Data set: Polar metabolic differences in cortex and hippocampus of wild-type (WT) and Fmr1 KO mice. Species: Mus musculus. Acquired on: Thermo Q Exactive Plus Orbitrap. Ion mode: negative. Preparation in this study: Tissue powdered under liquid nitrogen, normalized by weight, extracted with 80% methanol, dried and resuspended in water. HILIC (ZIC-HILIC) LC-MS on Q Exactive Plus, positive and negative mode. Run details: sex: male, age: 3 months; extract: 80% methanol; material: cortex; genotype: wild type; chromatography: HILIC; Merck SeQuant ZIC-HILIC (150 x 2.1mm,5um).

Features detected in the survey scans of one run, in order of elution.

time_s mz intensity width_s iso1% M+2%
947 125.899 3.8e4 9 - -
947 135.055 3.6e4 7 - -
950 112.050 2.8e5 6 - -
950 96.968 1.8e5 16 - -
950 78.958 1.7e5 6 - -
950 131.035 8.6e4 4 - -
952 94.992 2.4e5 22 - -
952 128.034 1.9e5 12 - -
952 117.928 1.6e5 34 - -
953 90.970 1.9e5 6 - -
956 131.035 1.5e5 6 - -
956 160.051 5.9e4 13 - -
956 119.024 4.6e4 9 - -
956 146.071 4.1e4 9 - -
956 144.056 3.6e4 13 - -
956 198.078 3.5e4 12 - -
956 216.089 3.4e4 12 - -
956 190.073 3.3e4 18 - -
956 183.067 3.1e4 7 - -
958 109.040 2.8e5 20 - -
958 121.040 2.0e5 23 - -
958 83.024 2.0e5 12 - -
958 145.051 1.8e5 7 - -
958 148.051 1.6e5 19 - -
958 172.062 5.4e4 10 - -
958 146.035 4.9e4 18 - -
958 173.046 4.6e4 18 - -
958 201.078 4.4e4 7 - -
958 99.019 4.1e4 10 - -
958 164.046 3.9e4 6 - -
958 140.046 3.6e4 7 - -
958 150.030 3.5e4 9 - -
958 135.055 3.4e4 9 - -
958 191.057 3.4e4 6 - -
958 116.024 3.4e4 7 - -
958 152.046 3.3e4 12 - -
958 120.019 3.3e4 10 - -
958 158.046 3.2e4 12 - -
959 110.024 3.0e4 42 - -
965 94.992 2.6e5 12 - -
965 96.968 1.8e5 18 - -
968 128.034 1.6e5 18 - -
968 121.040 1.6e5 7 - -
969 125.035 4.7e4 15 - -
969 123.019 3.2e4 20 - -
969 125.899 3.1e4 6 - -
971 109.040 2.7e5 18 - -
971 121.028 2.7e5 15 - -
971 143.107 2.3e5 7 - -
971 166.061 3.2e4 12 - -
971 135.055 3.1e4 6 - -
971 178.061 3.1e4 18 - -
972 121.040 1.8e5 15 - -
972 131.035 1.0e5 10 - -
972 201.077 4.0e4 7 - -
974 127.050 3.1e4 25 - -
976 101.023 9.6e4 18 - -
978 78.958 1.4e5 4 - -
979 94.992 2.6e5 4 - -
979 132.056 2.2e5 39 - -
979 117.928 2.1e5 28 - -
979 128.034 1.9e5 9 - -
979 131.035 1.0e5 7 - -
982 96.968 1.7e5 15 - -
984 148.952 3.9e4 15 - -
987 121.028 2.3e5 7 - -
